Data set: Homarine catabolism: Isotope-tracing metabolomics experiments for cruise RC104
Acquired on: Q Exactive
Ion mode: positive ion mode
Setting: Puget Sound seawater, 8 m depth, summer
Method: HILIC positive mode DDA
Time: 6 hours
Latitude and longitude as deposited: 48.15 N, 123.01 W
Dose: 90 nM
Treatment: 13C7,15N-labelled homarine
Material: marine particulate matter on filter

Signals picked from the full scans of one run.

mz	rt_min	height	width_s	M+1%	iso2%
145.0971	3.93	5.6e4	28	10	-
233.1858	3.93	5.3e4	31	-	-
157.1699	3.93	1.1e4	125	-	-
98.0604	3.96	1.8e4	47	-	-
107.0858	3.96	1.1e4	41	-	-
229.1545	3.96	9.8e3	30	-	-
190.1549	3.96	9.2e3	24	-	-
128.0707	3.98	4.2e4	31	-	-
75.0559	3.98	1.4e4	198	-	-
252.1088	3.98	1.1e4	46	-	-
253.1279	3.98	9.5e3	28	-	-
125.0962	3.98	8.8e3	41	-	-
240.1440	3.98	8.8e3	16	-	-
412.2173	3.98	7.4e3	122	-	-
223.1175	4.01	2.4e4	28	-	-
308.1337	4.01	6.5e3	22	-	-
168.9460	4.03	9.7e3	142	-	-
205.1070	4.06	1.8e4	22	-	-
310.1493	4.11	7.3e3	44	-	-
136.0427	4.13	8.2e3	29	-	-
284.2944	4.13	6.7e3	24	-	-
372.2490	4.18	1.7e4	43	-	-
132.0768	4.18	9.0e3	30	-	-
156.9542	4.25	1.4e4	28	-	-
213.0941	4.28	7.0e3	22	-	-
178.1226	4.30	1.7e4	218	-	-
274.1759	4.33	2.8e4	37	-	-
202.2165	4.33	8.6e3	98	-	-
84.0579	4.35	3.0e4	122	-	-
102.0666	4.38	7.4e3	56	-	-
180.0654	4.40	8.8e3	35	-	-
157.0971	4.43	1.3e4	45	-	-
142.0517	4.43	9.6e3	120	-	-
85.0402	4.48	2.0e4	22	-	-
213.0943	4.48	6.6e3	19	-	-
99.0557	4.50	1.8e4	43	-	-
102.1281	4.50	8.0e3	176	-	-
83.0861	4.50	7.4e3	16	-	-
246.0542	4.53	1.4e4	28	-	-
149.0709	4.53	1.4e4	31	-	-
126.0549	4.53	1.3e4	16	-	-
188.0917	4.53	7.7e3	182	-	-
189.1233	4.55	1.8e4	60	-	-
144.0655	4.60	5.6e4	37	-	-
210.1067	4.60	2.7e4	31	-	-
117.1025	4.60	2.2e4	19	-	-
131.0816	4.60	8.2e3	89	-	-
141.0883	4.63	3.4e4	25	-	-
162.1488	4.63	7.8e3	52	-	-
116.0902	4.65	1.1e4	28	-	-
274.1395	4.65	9.9e3	32	-	-
219.1338	4.65	9.2e3	66	-	-
296.0454	4.65	7.9e3	207	-	-
226.1290	4.67	4.3e4	34	-	-
126.0551	4.67	1.3e4	22	-	-
210.1003	4.70	6.8e3	26	-	-
125.0904	4.70	6.7e3	85	-	-
112.0620	4.72	2.9e4	31	-	-
232.1542	4.72	1.2e4	53	-	-
97.0401	4.75	2.4e4	41	-	-
143.0273	4.75	1.0e4	33	-	-
162.0549	4.75	8.6e3	34	-	-
137.0685	4.77	5.6e4	29	-	-
213.0943	4.77	6.9e3	10	-	-
199.1110	4.80	1.1e4	28	-	-
170.0811	4.82	7.2e3	71	-	-
154.0532	4.85	5.6e4	30	-	-
276.1076	4.85	9.3e3	35	-	-
149.1168	4.85	7.5e3	25	-	-
163.0328	4.85	6.6e3	136	-	-
174.1852	4.87	1.1e4	40	-	-
215.0890	4.87	8.2e3	15	-	-
163.0964	4.87	7.6e3	31	-	-
108.0685	4.87	7.5e3	181	-	-
316.1880	4.87	6.9e3	130	-	-
111.0444	4.87	6.6e3	13	-	-
112.0953	4.92	8.5e3	80	-	-
140.1433	4.94	3.2e4	32	-	-
142.1169	4.94	6.7e3	26	-	-
120.1021	4.97	3.5e4	24	-	-
149.0921	4.97	1.1e4	31	-	-
420.3315	4.97	8.4e3	49	-	-
114.0552	4.97	8.1e3	84	-	-
170.1287	4.97	7.6e3	182	-	-
193.0947	4.97	6.9e3	83	-	-
150.0266	4.97	6.7e3	24	-	-
148.0966	4.99	1.3e4	9	-	-
257.2221	4.99	7.2e3	50	-	-
146.0811	5.02	1.9e4	90	-	-
180.0879	5.02	7.1e3	29	-	-
318.1120	5.02	6.5e3	46	-	-
78.9563	5.04	1.8e4	170	-	-
213.0943	5.04	7.9e3	13	-	-
144.9274	5.07	4.1e4	171	-	-
171.0764	5.07	1.5e4	29	-	-
138.0662	5.07	1.1e4	189	-	-
84.0579	5.09	3.0e4	44	-	-
147.9592	5.09	1.2e4	173	-	-
138.0621	5.12	6.5e3	25	-	-
137.0651	5.14	4.9e4	29	-	-
258.1698	5.17	1.4e4	34	-	-
226.1073	5.17	8.5e3	57	-	-
97.0652	5.17	6.6e3	43	-	-
149.1166	5.19	6.7e3	26	-	-
137.0588	5.22	2.5e4	25	-	-
215.0855	5.22	2.3e4	6	-	-
148.0967	5.22	2.1e4	22	-	-
139.0753	5.22	6.7e3	47	-	-
198.0794	5.24	1.9e4	23	-	-
112.0508	5.29	1.4e4	134	-	-
219.1702	5.29	1.0e4	40	-	-
115.0504	5.29	8.3e3	32	-	-
231.9290	5.29	6.7e3	28	-	-
104.1073	5.38	8.5e3	41	-	-
213.0944	5.38	7.1e3	16	-	-
489.0096	5.38	6.9e3	27	-	-
115.0949	5.38	6.6e3	31	-	-
116.1072	5.43	3.8e4	24	-	-
131.0428	5.43	2.5e4	57	-	-
324.0735	5.43	1.3e4	41	-	-
342.1756	5.43	9.8e3	22	-	-
210.1237	5.48	9.6e3	42	-	-
258.2790	5.48	7.2e3	112	-	-
209.0519	5.51	3.1e4	57	15	-
129.0659	5.51	1.3e4	54	-	-
385.9750	5.51	1.0e4	38	-	-
93.0344	5.56	9.0e3	178	-	-
171.1378	5.56	8.7e3	48	-	-
155.1178	5.56	7.2e3	102	-	-
202.1073	5.56	6.7e3	19	-	-
143.1542	5.56	6.7e3	64	-	-
220.1178	5.56	6.5e3	10	-	-
168.0254	5.58	1.8e4	70	-	-
255.0974	5.58	1.8e4	35	-	-
199.1108	5.58	1.7e4	7	-	-
217.1068	5.58	1.0e4	15	-	-
272.2582	5.58	7.5e3	38	-	-
318.1118	5.58	6.7e3	23	-	-
143.0814	5.60	2.2e4	32	-	-
181.1626	5.60	9.6e3	10	-	-
136.0482	5.60	6.5e3	13	-	-
215.0886	5.63	1.3e4	36	-	-
186.1852	5.63	1.2e4	25	-	-
242.1578	5.63	8.4e3	17	-	-
420.0057	5.63	7.8e3	29	-	-
170.0481	5.63	7.1e3	24	-	-
126.0775	5.65	9.2e3	216	-	-
213.0938	5.65	8.3e3	7	-	-
87.0558	5.65	8.3e3	171	-	-
73.0654	5.65	6.8e3	13	-	-
300.1551	5.68	3.3e4	47	23	-
199.1109	5.70	4.8e4	7	-	-
259.1651	5.70	3.9e4	61	-	-
344.2985	5.70	8.9e3	29	-	-
273.1266	5.70	8.6e3	32	-	-
181.1699	5.70	7.5e3	110	-	-
123.0554	5.70	7.1e3	51	-	-
354.3363	5.70	6.8e3	31	-	-
123.9409	5.72	3.2e4	68	-	-
400.2439	5.72	9.9e3	90	-	-
262.1719	5.72	9.3e3	34	-	-
170.1538	5.72	6.9e3	21	-	-
215.0886	5.75	1.4e4	15	-	-
610.1836	5.75	7.9e3	30	-	-
199.1692	5.75	7.9e3	201	-	-
300.9976	5.77	2.2e4	65	-	-
536.1650	5.77	1.3e4	33	-	-
158.0964	5.77	9.4e3	94	-	-
227.1541	5.77	8.7e3	35	-	-
252.1440	5.77	8.6e3	51	-	-
278.2023	5.77	8.3e3	46	-	-
304.2479	5.77	8.0e3	68	-	-
380.1911	5.77	7.6e3	21	-	-
217.1586	5.77	7.4e3	174	-	-
244.1906	5.80	7.5e3	133	-	-
195.1227	5.82	1.2e4	30	-	-
147.9835	5.82	9.5e3	14	-	-
106.9048	5.82	9.5e3	26	-	-
108.9045	5.82	8.4e3	35	-	-
128.0819	5.82	7.5e3	23	-	-
284.2945	5.82	7.1e3	9	-	-
73.0654	5.82	7.0e3	8	-	-
258.2790	5.82	6.6e3	14	-	-
188.0947	5.84	1.8e4	10	-	-
138.4751	5.84	1.5e4	7	-	-
306.1809	5.84	1.3e4	17	-	-
277.8901	5.84	1.0e4	56	-	-
400.8871	5.84	9.3e3	191	-	-
268.1541	5.84	9.2e3	11	-	-
167.1542	5.84	7.5e3	18	-	-
408.2223	5.87	1.5e4	39	-	-
60.0579	5.87	1.2e4	17	-	-
396.3945	5.87	9.8e3	49	-	-
67.0298	5.87	7.2e3	19	-	-
154.0442	5.89	5.5e4	75	-	-
126.0663	5.89	1.7e4	60	-	-
172.1524	5.89	1.4e4	26	-	-
156.0489	5.89	1.4e4	15	-	-
148.0391	5.89	1.2e4	26	-	-
94.0530	5.89	1.1e4	34	-	-
132.0557	5.89	9.4e3	8	-	-
680.4796	5.89	7.6e3	188	-	-
176.0351	5.91	2.2e4	28	-	-
216.0202	5.91	1.9e4	58	-	-
177.0545	5.91	1.4e4	29	-	-
171.0797	5.91	1.0e4	11	-	-
213.0945	5.91	9.0e3	14	-	-
427.3889	5.91	6.6e3	13	-	-
100.0793	5.93	3.9e4	13	-	-
84.0579	5.93	3.5e4	34	-	-
146.5327	5.93	2.9e4	12	-	-
94.5472	5.93	1.1e4	6	-	-
82.0657	5.93	9.4e3	13	-	-
93.0219	5.93	8.9e3	43	-	-
245.0953	5.93	7.4e3	51	-	-
420.3312	5.93	7.4e3	12	-	-
103.9559	5.93	6.9e3	20	-	-
123.6530	5.93	6.7e3	11	-	-
192.9444	5.96	4.9e4	64	-	-
520.3548	5.96	3.4e4	71	-	-
277.9217	5.96	2.7e4	60	-	-
146.0420	5.96	2.3e4	8	-	-
138.0843	5.96	2.0e4	18	-	-
404.0318	5.96	1.9e4	59	-	-
312.2291	5.96	1.8e4	27	-	-
345.1651	5.96	1.6e4	8	-	-
176.1433	5.96	1.2e4	29	-	-
236.0733	5.96	1.1e4	25	-	-
88.1126	5.96	9.6e3	23	-	-
199.1803	5.97	1.5e4	15	-	-
187.1441	5.97	8.2e3	66	-	-
172.1695	6.00	3.3e4	22	-	-
521.3578	6.00	2.0e4	8	-	-
240.1703	6.00	8.7e3	8	-	-
176.0917	6.02	2.6e4	33	-	-
154.1186	6.02	2.2e4	62	-	-
91.0421	6.02	2.1e4	39	-	-
145.9843	6.02	1.8e4	17	-	-
332.1852	6.02	1.4e4	34	-	-
240.2320	6.02	9.7e3	39	-	-
137.6362	6.04	4.9e4	21	-	-
192.1746	6.04	2.3e4	19	-	-
146.1021	6.04	1.5e4	8	-	-
275.1752	6.04	1.2e4	71	-	-
196.0038	6.06	3.6e4	9	-	-
98.0717	6.06	1.8e4	27	-	-
109.1014	6.06	1.4e4	13	-	-
392.2872	6.06	1.2e4	65	-	-
260.1602	6.06	1.2e4	22	-	-
123.0934	6.06	1.1e4	14	-	-
188.0949	6.08	3.1e4	14	-	-
384.4025	6.08	2.5e4	26	-	-
428.2750	6.08	2.4e4	22	-	-
185.0999	6.08	2.3e4	22	-	-
110.0603	6.08	2.1e4	23	-	-
101.0552	6.08	2.0e4	19	-	-
99.0823	6.08	1.9e4	25	-	-
371.3265	6.08	1.7e4	50	-	-
95.0555	6.08	1.6e4	24	-	-
362.8991	6.08	1.3e4	48	-	-
384.3580	6.10	3.8e4	48	-	-
146.1081	6.10	3.7e4	9	-	-
160.0368	6.10	3.0e4	17	-	-
138.0262	6.10	2.0e4	22	-	-
124.0709	6.10	1.9e4	21	-	-
215.0891	6.10	1.5e4	20	-	-
146.0473	6.10	1.5e4	18	-	-
220.1695	6.10	1.4e4	29	-	-
708.5107	6.10	1.4e4	57	-	-
100.0856	6.13	5.2e4	26	-	-
138.4753	6.13	4.5e4	17	-	-
102.0586	6.13	4.3e4	21	-	-
84.0579	6.13	4.2e4	11	-	-
148.9933	6.13	3.8e4	68	-	-
436.3417	6.13	2.3e4	31	-	-
208.9182	6.13	2.2e4	19	-	-
188.1012	6.13	2.0e4	21	-	-
293.8956	6.13	1.9e4	51	-	-
135.1017	6.13	1.7e4	29	-	-
313.1755	6.13	1.6e4	50	-	-
279.8895	6.13	1.3e4	25	-	-
124.0765	6.13	1.0e4	17	-	-
203.1314	6.15	5.5e4	24	-	-
119.0605	6.15	5.1e4	31	-	-
212.1433	6.15	4.8e4	243	-	-
168.0573	6.15	3.8e4	22	-	-
100.0749	6.15	3.0e4	17	-	-
189.9609	6.15	3.0e4	83	-	-
191.9606	6.15	2.3e4	89	-	-
99.0760	6.15	2.3e4	18	-	-
132.0655	6.15	2.2e4	23	-	-
358.2332	6.15	1.6e4	46	-	-
137.1074	6.15	1.5e4	15	-	-
149.0131	6.15	1.5e4	20	-	-
123.6545	6.15	1.2e4	19	-	-
60.0645	6.17	5.4e4	52	-	-
147.0760	6.17	5.0e4	24	-	-
96.0448	6.17	3.6e4	29	-	-
183.0845	6.17	3.6e4	32	-	-
93.0577	6.17	2.6e4	24	-	-
60.0451	6.17	2.2e4	37	-	-
202.1281	6.17	2.1e4	15	-	-
144.6214	6.17	1.9e4	21	-	-
220.1178	6.17	1.8e4	25	-	-
145.5251	6.17	1.8e4	25	-	-
124.0773	6.17	1.5e4	22	-	-
216.0951	6.17	1.2e4	25	-	-
85.0559	6.17	1.1e4	17	-	-
319.0543	6.19	3.6e4	49	-	-
84.0482	6.19	3.4e4	15	-	-
290.2686	6.19	2.2e4	46	-	-
202.1218	6.19	2.2e4	26	-	-
139.0725	6.19	1.9e4	24	-	-
226.1800	6.19	1.7e4	42	-	-
65.0268	6.19	1.6e4	39	-	-
260.1604	6.19	1.3e4	16	-	-
313.1431	6.19	1.2e4	53	-	-
78.0344	6.19	1.1e4	21	-	-
147.0796	6.21	3.9e4	19	-	-
140.0552	6.21	3.7e4	27	-	-
273.2534	6.21	2.4e4	30	-	-
219.0796	6.21	2.2e4	24	-	-
180.0654	6.21	2.2e4	32	-	-
103.0869	6.21	2.1e4	105	-	-
179.1623	6.21	2.0e4	40	-	-
315.3003	6.21	1.9e4	39	-	-
235.0803	6.21	1.8e4	21	-	-
123.6317	6.21	1.1e4	14	-	-
175.0253	6.23	2.3e4	25	-	-
60.0581	6.23	1.6e4	24	-	-
228.2321	6.23	1.5e4	44	-	-
95.0860	6.23	1.1e4	30	-	-
134.1175	6.26	4.9e4	39	-	-
343.2952	6.26	4.8e4	85	-	-
240.1421	6.26	3.3e4	183	-	-
427.1075	6.26	1.2e4	25	-	-
213.0944	6.26	1.0e4	10	-	-
84.0579	6.27	3.0e4	5	-	-
536.1651	6.27	2.1e4	12	-	-
151.0964	6.27	1.7e4	12	-	-
145.9107	6.27	1.6e4	21	-	-
313.1755	6.27	1.2e4	46	-	-
329.2795	6.30	1.7e4	153	-	-
193.1334	6.30	1.7e4	22	-	-
324.2167	6.30	1.5e4	24	-	-
126.0662	6.30	1.5e4	16	-	-
396.3945	6.30	1.1e4	19	-	-
275.1752	6.30	1.1e4	28	-	-
195.0877	6.32	4.2e4	28	-	-
188.0949	6.32	1.7e4	5	-	-
279.8893	6.32	1.2e4	52	-	-
127.0866	6.32	1.1e4	61	-	-
106.9048	6.32	9.0e3	87	-	-
147.9591	6.34	1.6e4	36	-	-
178.0610	6.34	1.6e4	20	-	-
140.0106	6.34	1.2e4	20	-	-
135.1016	6.34	1.1e4	88	-	-
182.1176	6.34	1.1e4	43	-	-
143.0812	6.34	1.0e4	16	-	-
242.1578	6.34	8.5e3	49	-	-
80.0501	6.37	1.9e4	6	-	-
82.0531	6.37	1.8e4	31	-	-
145.0971	6.37	1.6e4	13	-	-
136.0215	6.37	1.2e4	36	-	-
143.1543	6.37	1.2e4	27	-	-
316.2844	6.37	9.4e3	30	-	-
121.0721	6.38	2.9e4	12	-	-
158.1174	6.38	2.4e4	34	-	-
142.1227	6.38	1.2e4	95	-	-
166.0723	6.38	1.2e4	10	-	-
258.1810	6.38	9.3e3	19	-	-
187.1263	6.38	8.4e3	18	-	-
274.1218	6.38	7.4e3	13	-	-
67.0298	6.38	7.1e3	10	-	-
285.1999	6.40	4.4e4	55	-	-
199.1804	6.40	1.5e4	82	-	-
345.1652	6.40	1.5e4	32	-	-
156.1019	6.40	1.1e4	58	-	-
306.1809	6.40	9.5e3	40	-	-
155.1178	6.40	8.5e3	54	-	-
190.0498	6.40	7.9e3	7	-	-
292.2226	6.40	7.8e3	13	-	-
84.0579	6.42	3.5e4	20	-	-
91.0952	6.42	3.3e4	15	-	-
195.1226	6.42	1.7e4	35	-	-
188.0243	6.42	1.2e4	32	-	-
165.1386	6.42	1.1e4	46	-	-
304.2843	6.42	7.1e3	16	-	-
145.5247	6.42	7.1e3	8	-	-
165.0621	6.45	2.1e4	20	-	-
89.0714	6.45	1.2e4	85	-	-
202.1073	6.45	1.1e4	55	-	-
254.1596	6.45	6.6e3	16	-	-
202.1800	6.47	1.3e4	21	-	-
215.0883	6.47	1.2e4	28	-	-
128.1070	6.47	8.9e3	33	-	-
170.1287	6.47	8.9e3	81	-	-
247.1651	6.47	8.3e3	24	-	-
138.4755	6.49	1.1e4	11	-	-
146.1080	6.49	1.1e4	12	-	-
